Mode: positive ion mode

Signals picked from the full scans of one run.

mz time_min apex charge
655.189 4.91 4.5e2 1
347.076 4.91 1.4e2 -
301.071 4.93 5.1e2 -
463.124 4.93 3.8e2 1
515.154 4.95 5.4e2 1
577.160 4.97 8.2e1 -
671.188 4.99 1.3e2 -
659.200 5.00 1.4e2 -
639.190 5.03 2.2e3 1
609.185 5.07 2.0e2 1
689.210 5.08 6.4e2 1
158.961 5.08 9.5e1 -
527.157 5.09 1.2e2 -
577.153 5.10 5.8e2 1
625.177 5.12 6.4e2 1
741.201 5.12 1.0e3 1
317.031 5.12 1.4e2 -
595.168 5.13 1.2e2 -
158.963 5.14 8.7e1 -
801.222 5.15 2.7e2 -
771.213 5.17 9.2e2 1
659.199 5.21 1.7e2 1
353.086 5.23 4.8e2 1
331.083 5.23 1.4e2 1
719.224 5.24 1.0e2 -
859.194 5.26 6.3e2 1
1038.180 5.28 9.3e1 1
985.262 5.29 1.8e3 1
494.130 5.29 1.7e3 -
495.144 5.30 4.1e2 -
492.125 5.30 1.2e2 -
689.207 5.31 6.8e2 1
214.180 5.32 2.0e2 1
463.123 5.33 5.2e2 1
191.145 5.35 8.2e1 -
195.139 5.36 7.9e1 -
158.961 5.39 1.0e2 -
158.964 5.47 9.7e1 -
744.213 5.50 1.3e2 -
832.230 5.50 1.8e2 -
493.133 5.51 6.9e2 1
745.202 5.51 2.0e2 1
719.217 5.53 1.5e3 1
515.153 5.53 4.4e2 -
754.255 5.53 1.9e2 -
516.163 5.53 1.2e2 -
759.215 5.53 8.6e1 -
689.206 5.54 6.9e2 1
557.165 5.56 1.0e2 1
801.222 5.56 8.2e1 -
659.197 5.63 1.4e2 1
158.961 5.67 1.0e2 -
801.220 5.67 4.6e2 1
801.226 5.68 4.6e2 1
567.168 5.69 8.9e1 -
689.208 5.72 6.2e2 1
771.214 5.74 1.1e2 1
213.149 5.77 1.2e2 -
411.039 5.78 1.4e2 -
579.135 5.81 1.5e2 1
557.165 5.83 5.4e2 1
158.963 5.94 8.8e1 -
699.195 6.05 9.4e1 1
689.209 6.13 1.8e2 1
557.168 6.23 1.3e2 1
796.267 6.39 4.2e2 1
556.158 6.39 8.5e1 -
801.219 6.40 1.9e2 1
761.228 6.41 2.4e3 1
557.164 6.41 1.1e3 1
873.177 6.41 1.6e2 1
778.235 6.42 8.5e1 -
141.960 6.68 9.6e1 -
331.079 7.09 6.8e2 -
527.156 7.13 2.9e2 1
385.156 7.15 8.0e1 -
276.205 7.16 2.1e2 1
352.228 7.17 8.1e1 -
710.369 7.18 8.0e2 1
195.136 7.18 2.8e2 -
713.378 7.18 2.5e2 1
294.217 7.18 1.4e2 1
275.196 7.19 8.5e2 -
293.209 7.19 6.3e2 -
351.215 7.19 4.0e2 -
383.151 7.19 1.4e2 -
385.150 7.19 9.1e1 -
505.354 7.19 8.8e1 -
364.133 7.20 2.5e2 1
266.064 7.20 1.1e2 -
141.960 7.29 9.0e1 -
527.157 7.32 2.1e2 1
158.962 7.34 1.3e2 -
612.299 7.54 9.9e1 -
266.061 7.57 1.1e2 -
307.089 7.59 1.3e2 -
366.152 7.59 1.1e2 -
195.136 7.61 3.7e2 -
714.399 7.62 8.5e2 -
715.405 7.62 6.7e2 1
719.404 7.62 1.5e2 -
385.170 7.62 1.3e2 -
213.149 7.62 1.0e2 -
507.366 7.62 1.0e2 -
177.128 7.62 8.0e1 -
295.225 7.63 6.3e2 1
353.229 7.63 4.1e2 1
195.137 7.63 4.0e2 1
277.216 7.63 3.8e2 1
149.132 7.63 1.4e2 -
683.473 7.63 7.9e1 -
598.316 7.64 3.4e2 1
482.232 7.72 6.0e2 1
179.138 7.72 5.7e2 -
238.065 7.72 1.5e2 -
180.146 7.72 1.2e2 -
161.130 7.73 4.6e2 -
197.153 7.73 2.1e2 1
269.084 7.73 1.6e2 -
279.092 7.73 1.5e2 -
271.086 7.73 1.4e2 -
485.244 7.73 1.4e2 1
301.257 7.92 8.1e1 -
549.305 7.98 4.5e2 1
638.241 7.99 1.4e2 1
531.294 7.99 9.9e1 1
567.316 8.00 2.4e2 1
301.255 8.00 1.4e2 1
141.962 8.08 8.4e1 -
113.965 8.30 8.7e1 -
158.962 8.31 1.3e2 -
158.962 8.43 1.4e2 -
141.960 8.73 1.0e2 -
432.240 9.12 1.8e2 1
418.225 9.13 1.3e2 -
387.178 9.15 1.0e3 1
105.071 9.15 1.6e2 1
404.208 9.15 1.5e2 -
474.250 9.15 1.2e2 1
409.166 9.15 1.1e2 1
267.126 9.15 9.1e1 -
466.222 9.16 1.5e2 1
121.066 9.16 1.1e2 1
466.228 9.17 1.5e2 -
141.961 9.24 9.8e1 -
415.216 10.10 7.9e1 -
158.963 10.23 9.9e1 -
367.149 10.33 8.3e1 -
353.270 10.34 2.6e2 1
694.402 10.34 1.3e2 1
497.312 10.34 1.0e2 -
659.365 10.34 9.4e1 -
730.290 10.35 1.1e2 -
699.357 10.36 8.7e1 1
141.962 10.49 8.5e1 -
520.279 10.54 1.2e2 -
730.289 10.60 2.7e2 1
353.269 10.61 5.6e2 1
694.403 10.61 2.4e2 1
699.357 10.61 2.4e2 1
261.224 10.61 1.2e2 -
705.335 10.62 8.5e1 2
335.261 10.64 1.2e2 -
367.147 10.64 1.0e2 -
476.277 10.71 6.5e2 1
141.960 10.75 8.1e1 -
518.321 10.76 1.6e3 1
278.223 10.98 9.6e1 -
577.276 11.00 8.3e1 1
277.215 11.01 4.9e2 1
141.961 11.05 9.1e1 -
487.248 11.16 8.7e1 1
333.244 11.18 3.8e2 -
505.259 11.20 1.1e2 -
478.293 11.25 6.9e2 1
337.276 11.27 8.1e1 -
520.337 11.31 1.9e3 1
579.285 11.36 1.8e2 1
353.270 11.39 1.8e2 -
523.292 11.41 8.5e1 -
478.288 11.51 2.0e3 1
982.548 11.51 1.4e2 -
333.244 11.52 2.7e2 1
460.286 11.52 8.1e1 -
487.246 11.53 4.7e2 -
469.237 11.53 2.6e2 1
505.256 11.53 9.5e1 -
527.252 11.53 8.9e1 1
992.610 11.53 8.9e1 -
488.251 11.55 1.3e2 1
520.332 11.56 3.7e3 1
1051.623 11.56 8.6e1 1
507.273 11.57 7.9e1 -
335.261 11.58 2.8e2 -
452.246 11.58 8.6e1 -
537.304 11.58 2.3e2 -
546.359 11.58 1.5e2 -
560.382 11.59 1.7e2 1
538.300 11.61 9.2e1 -
579.285 11.64 2.0e2 -
